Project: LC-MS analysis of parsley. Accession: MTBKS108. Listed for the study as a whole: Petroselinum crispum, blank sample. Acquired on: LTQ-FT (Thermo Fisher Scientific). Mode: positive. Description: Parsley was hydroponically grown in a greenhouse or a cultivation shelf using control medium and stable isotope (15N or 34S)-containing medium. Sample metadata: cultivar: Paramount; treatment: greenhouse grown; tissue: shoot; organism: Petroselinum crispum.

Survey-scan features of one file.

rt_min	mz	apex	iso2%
82.40	193.0857	4.4e4	-
82.40	728.2691	3.1e4	-
82.40	376.2875	3.0e4	-
82.40	341.2505	2.6e4	-
82.43	487.2969	4.1e4	-
82.46	327.2712	3.2e4	-
82.46	343.2660	2.6e4	-
82.50	581.5951	2.8e4	-
82.50	650.0160	2.6e4	-
82.60	246.1850	5.2e4	-
82.66	246.1852	4.8e4	-
83.08	455.2403	6.6e4	-
83.08	288.1230	4.2e4	-
83.12	271.0964	1.0e5	-
83.15	882.5366	4.5e4	19
83.15	433.2507	2.7e4	-
83.18	471.2143	5.3e4	-
83.22	183.0863	4.4e4	-
83.22	650.0260	2.7e4	-
83.25	660.3535	3.4e4	-
83.28	581.5969	3.3e4	-
83.28	526.2069	3.2e4	-
83.28	650.0160	3.2e4	-
83.32	745.4681	1.2e5	14
83.32	762.4942	7.9e4	14
83.32	387.2166	6.1e4	-
83.32	843.0979	3.8e4	-
83.32	427.2091	3.7e4	-
83.32	612.6472	2.9e4	-
83.35	411.1932	7.7e4	-
83.35	422.2538	4.6e4	-
83.35	886.5447	4.5e4	-
83.35	373.2435	3.0e4	30
83.35	404.2795	2.7e4	-
83.39	223.0965	6.5e4	-
83.39	581.6123	3.5e4	-
83.39	223.0956	3.3e4	-
83.39	526.2202	3.2e4	-
83.39	353.2110	2.8e4	-
83.39	517.7181	2.7e4	-
83.42	393.2036	3.4e4	-
83.52	454.2841	3.0e4	-
83.55	907.5781	9.7e4	15
83.55	183.0857	4.2e4	-
83.62	535.1961	3.1e4	-
83.93	471.2141	2.6e4	-
83.97	433.2582	9.4e4	5
83.97	183.0863	4.3e4	-
84.00	450.2847	1.2e5	3
84.18	213.1485	3.0e4	-
84.49	357.2422	3.4e4	-
84.74	714.4419	6.2e4	8
84.81	341.2110	2.8e4	22
84.92	496.3395	3.3e4	-
85.56	814.5308	3.1e4	14
85.92	480.3082	5.5e4	-
86.01	207.1015	3.9e4	-
86.04	746.4680	6.0e4	11
86.14	207.1014	6.2e4	-
86.25	534.3632	9.4e4	5
86.56	618.2329	1.3e5	5
86.56	318.1334	7.3e4	-
86.56	601.2068	5.7e4	7
86.56	233.0444	5.1e4	-
86.93	183.0863	4.2e4	-
86.97	991.6728	9.1e4	15
87.00	496.3293	5.5e4	6
87.13	522.2827	3.2e4	-
87.30	622.3465	3.7e4	10
87.33	581.5961	2.7e4	-
87.48	541.1855	1.1e5	5
87.48	203.0331	7.3e4	-
87.48	581.5724	3.2e4	-
87.48	649.9917	2.9e4	-
87.51	271.0927	5.8e4	-
87.51	695.2037	3.0e4	-
87.51	581.5854	3.0e4	-
87.51	526.2005	2.7e4	-
87.51	650.0091	2.6e4	-
87.54	560.1588	3.0e4	-
87.60	558.2120	3.2e4	-
87.60	526.1844	2.7e4	-
87.73	284.2008	6.7e4	-
87.76	485.3412	4.0e4	-
87.83	522.3553	8.5e4	-
87.90	578.3204	8.7e4	19
88.04	183.0860	3.8e4	-
88.36	183.0863	3.8e4	-
88.51	357.2422	6.7e4	3
88.51	419.2064	3.0e4	-
88.54	436.2328	5.0e4	-
89.12	327.2712	2.6e4	-
89.22	490.2679	1.2e5	10
89.30	183.0861	3.6e4	-
89.37	658.4159	6.6e4	8
89.37	623.3787	2.7e4	-
89.40	277.1433	1.2e5	-
89.48	548.3102	2.8e4	13
89.58	758.4685	3.2e4	-
89.62	183.0863	3.7e4	-
89.69	327.2712	2.7e4	-
89.87	183.0859	3.7e4	-
90.01	446.2419	6.4e4	11
90.27	504.2840	3.3e4	11
90.27	327.2713	2.8e4	-
90.41	510.3635	3.1e4	-
90.84	235.1691	3.7e4	-
90.88	327.2712	2.8e4	-
90.95	357.2035	3.4e4	-
90.98	235.1692	5.0e4	-
90.98	373.1774	4.2e4	8
91.20	726.4420	4.9e4	9
91.72	601.4254	3.0e4	-
91.76	618.4278	5.0e4	-
92.09	853.4940	4.5e4	-
92.45	414.2096	4.6e4	4
92.56	684.4317	5.8e4	6
92.71	183.0862	2.8e4	-
93.30	183.0863	2.8e4	-
93.96	398.1962	5.3e4	-
94.07	618.4287	4.1e4	8
94.22	695.4368	6.1e4	9
94.22	635.4309	3.7e4	10
94.22	327.2713	3.1e4	-
94.25	617.4202	3.2e4	-
94.51	279.1591	3.8e4	-
94.54	468.2381	4.0e4	-
94.87	421.2010	4.0e4	-
95.23	716.4589	3.2e4	-
95.30	698.4256	5.6e4	9
95.30	1378.8651	3.2e4	-
95.34	719.3774	1.3e5	7
95.37	501.3578	1.3e5	6
95.37	664.4145	1.0e5	5
95.41	703.4034	1.2e5	10
95.85	715.4033	2.9e4	11
95.88	693.4212	1.3e5	9
95.88	731.3774	4.0e4	11
95.88	531.3682	4.0e4	-
95.92	675.4107	2.8e4	-
95.95	353.2111	1.1e5	-
95.95	763.4183	6.6e4	14
95.99	618.4292	2.6e4	-
96.03	409.1776	6.9e4	6
96.27	327.2713	2.9e4	-
96.85	698.4476	1.2e5	-
96.89	796.5211	3.0e4	16
97.29	826.4839	3.7e4	11
97.40	710.4479	3.2e4	-
97.51	327.2715	2.7e4	-
97.66	782.4573	1.3e5	8
97.66	473.3626	4.6e4	-
97.77	864.5265	6.1e4	16
98.02	759.3607	4.0e4	15
98.06	721.4049	3.1e4	7
98.35	864.5271	4.7e4	18
98.35	694.3825	3.2e4	-
98.39	715.3346	5.9e4	15
98.39	677.3788	5.2e4	9
98.42	796.5215	8.5e4	11
98.64	409.2739	3.0e4	-
98.71	671.3083	6.1e4	16
98.71	650.3598	3.8e4	12
98.74	633.3526	5.9e4	8
99.06	627.2824	9.1e4	12
99.06	611.3082	4.7e4	-
99.09	589.3262	6.2e4	14
99.41	562.3126	8.6e4	-
99.44	938.5646	1.3e5	14
99.44	576.3425	8.1e4	11
99.44	794.5070	6.4e4	9
99.44	365.1993	5.3e4	-
99.47	820.5594	3.0e4	15
99.61	526.1843	2.8e4	-
99.61	581.5743	2.6e4	-
99.64	299.2008	6.3e4	-
99.74	581.3999	8.0e4	-
99.74	321.1731	7.6e4	-
99.77	524.2538	3.1e4	-
99.77	696.4333	2.7e4	-
99.81	299.2007	5.7e4	-
99.81	546.3317	3.8e4	-
99.81	483.2631	3.2e4	-
99.84	582.4031	3.5e4	-
99.98	519.2968	6.4e4	-
100.05	526.2019	2.6e4	-
100.09	277.1467	8.1e4	-
100.12	367.1969	6.7e4	-
100.12	712.4644	6.5e4	-
100.12	323.1705	5.6e4	-
100.12	480.2279	3.8e4	-
100.12	558.3315	2.7e4	-
100.16	475.2723	1.3e5	-
100.16	502.3054	7.5e4	15
100.16	566.3122	5.7e4	-
100.16	777.4806	3.2e4	-
100.19	526.2124	3.5e4	-
100.19	583.4153	3.4e4	-
100.19	815.4355	3.3e4	-
100.19	480.4552	2.7e4	-
